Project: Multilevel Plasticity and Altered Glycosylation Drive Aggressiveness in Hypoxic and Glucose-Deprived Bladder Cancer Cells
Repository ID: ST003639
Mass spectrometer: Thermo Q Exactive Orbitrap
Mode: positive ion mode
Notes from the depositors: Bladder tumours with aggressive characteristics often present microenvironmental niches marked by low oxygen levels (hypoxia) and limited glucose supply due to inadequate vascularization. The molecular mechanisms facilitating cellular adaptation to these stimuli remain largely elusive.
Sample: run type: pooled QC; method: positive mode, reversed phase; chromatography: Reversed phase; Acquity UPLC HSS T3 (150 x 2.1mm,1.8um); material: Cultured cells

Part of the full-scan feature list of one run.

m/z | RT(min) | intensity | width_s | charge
407.756 | 7.00 | 1.3e5 | 108 | -
105.034 | 7.00 | 9.4e4 | 62 | -
266.639 | 7.00 | 7.7e4 | 12 | -
151.148 | 7.00 | 7.2e4 | 6 | -
127.982 | 7.00 | 7.1e4 | 32 | -
167.070 | 7.00 | 7.0e4 | 36 | -
313.961 | 7.00 | 6.4e4 | 14 | -
102.031 | 7.00 | 6.2e4 | 56 | -
114.088 | 7.00 | 6.0e4 | 110 | -
214.918 | 7.03 | 2.2e5 | 179 | -
94.547 | 7.03 | 1.6e5 | 115 | -
450.357 | 7.03 | 1.5e5 | 6 | -
232.928 | 7.03 | 4.9e4 | 10 | -
432.238 | 7.05 | 1.7e5 | 9 | -
84.012 | 7.05 | 7.3e4 | 62 | -
386.256 | 7.05 | 5.6e4 | 8 | -
143.049 | 7.07 | 7.0e4 | 6 | -
154.123 | 7.07 | 5.8e4 | 17 | -
156.991 | 7.09 | 2.3e5 | 195 | -
99.513 | 7.09 | 1.1e5 | 212 | -
231.159 | 7.09 | 8.1e4 | 8 | -
113.970 | 7.09 | 6.9e4 | 9 | -
498.460 | 7.09 | 6.6e4 | 32 | -
373.879 | 7.09 | 5.4e4 | 9 | -
115.964 | 7.11 | 2.1e5 | 133 | -
179.143 | 7.11 | 6.4e4 | 78 | -
183.013 | 7.11 | 5.3e4 | 19 | -
136.016 | 7.13 | 1.9e5 | 35 | -
102.971 | 7.13 | 5.9e4 | 17 | -
83.086 | 7.13 | 5.7e4 | 64 | -
127.954 | 7.13 | 5.6e4 | 19 | -
526.293 | 7.16 | 2.9e5 | 6 | 1
135.044 | 7.16 | 2.1e5 | 10 | -
282.623 | 7.16 | 1.8e5 | 6 | -
136.005 | 7.16 | 1.1e5 | 51 | -
278.609 | 7.16 | 9.8e4 | 5 | -
131.086 | 7.16 | 5.0e4 | 14 | -
315.122 | 7.18 | 2.2e5 | 9 | -
270.623 | 7.18 | 2.1e5 | 5 | -
332.149 | 7.18 | 1.4e5 | 5 | -
353.078 | 7.18 | 1.0e5 | 5 | -
116.053 | 7.18 | 7.8e4 | 40 | -
568.339 | 7.20 | 1.7e5 | 6 | -
321.130 | 7.20 | 1.3e5 | 6 | -
168.980 | 7.20 | 8.8e4 | 214 | -
219.972 | 7.20 | 5.9e4 | 25 | -
247.206 | 7.20 | 5.0e4 | 10 | -
544.340 | 7.22 | 3.3e5 | 6 | -
291.647 | 7.22 | 2.4e5 | 8 | -
303.647 | 7.22 | 1.3e5 | 5 | -
221.190 | 7.22 | 7.4e4 | 42 | -
203.179 | 7.22 | 6.1e4 | 9 | -
198.978 | 7.24 | 1.4e5 | 376 | -
83.518 | 7.24 | 9.0e4 | 49 | -
103.095 | 7.24 | 7.0e4 | 19 | -
113.970 | 7.24 | 6.0e4 | 60 | -
91.028 | 7.28 | 3.2e5 | 72 | -
141.127 | 7.28 | 5.6e4 | 17 | -
79.019 | 7.28 | 5.3e4 | 34 | -
153.055 | 7.28 | 4.9e4 | 23 | -
104.031 | 7.31 | 2.2e5 | 179 | -
141.983 | 7.31 | 1.8e5 | 251 | -
331.248 | 7.31 | 1.5e5 | 5 | -
385.754 | 7.31 | 1.5e5 | 111 | -
391.779 | 7.31 | 9.5e4 | 100 | -
447.347 | 7.31 | 5.6e4 | 22 | -
140.996 | 7.31 | 5.1e4 | 13 | -
272.934 | 7.31 | 5.0e4 | 9 | -
161.132 | 7.33 | 2.7e5 | 45 | -
254.211 | 7.33 | 1.2e5 | 9 | -
145.101 | 7.33 | 6.3e4 | 7 | -
121.051 | 7.33 | 5.8e4 | 17 | -
183.138 | 7.33 | 5.7e4 | 16 | -
149.029 | 7.33 | 5.7e4 | 36 | -
125.991 | 7.33 | 5.1e4 | 14 | -
168.010 | 7.33 | 4.9e4 | 30 | -
354.285 | 7.35 | 1.8e5 | 8 | -
178.159 | 7.35 | 9.7e4 | 16 | -
159.117 | 7.35 | 8.8e4 | 48 | -
176.135 | 7.35 | 6.6e4 | 50 | -
206.118 | 7.35 | 6.4e4 | 118 | -
134.060 | 7.35 | 4.9e4 | 8 | -
223.169 | 7.35 | 4.8e4 | 12 | -
250.129 | 7.37 | 1.2e5 | 5 | -
393.740 | 7.37 | 8.2e4 | 90 | -
175.081 | 7.37 | 5.3e4 | 30 | -
309.126 | 7.39 | 3.5e5 | 8 | -
293.153 | 7.39 | 2.8e5 | 8 | -
223.064 | 7.39 | 2.8e5 | 6 | -
273.169 | 7.39 | 2.7e5 | 8 | -
297.082 | 7.39 | 1.5e5 | 6 | -
308.129 | 7.39 | 1.4e5 | 6 | -
295.152 | 7.39 | 1.2e5 | 6 | -
252.127 | 7.39 | 1.1e5 | 6 | -
290.196 | 7.39 | 1.0e5 | 5 | -
520.340 | 7.39 | 9.0e4 | 5 | -
277.176 | 7.39 | 8.5e4 | 5 | -
528.308 | 7.44 | 2.3e5 | 8 | -
184.986 | 7.44 | 1.9e5 | 180 | -
134.097 | 7.44 | 8.6e4 | 502 | -
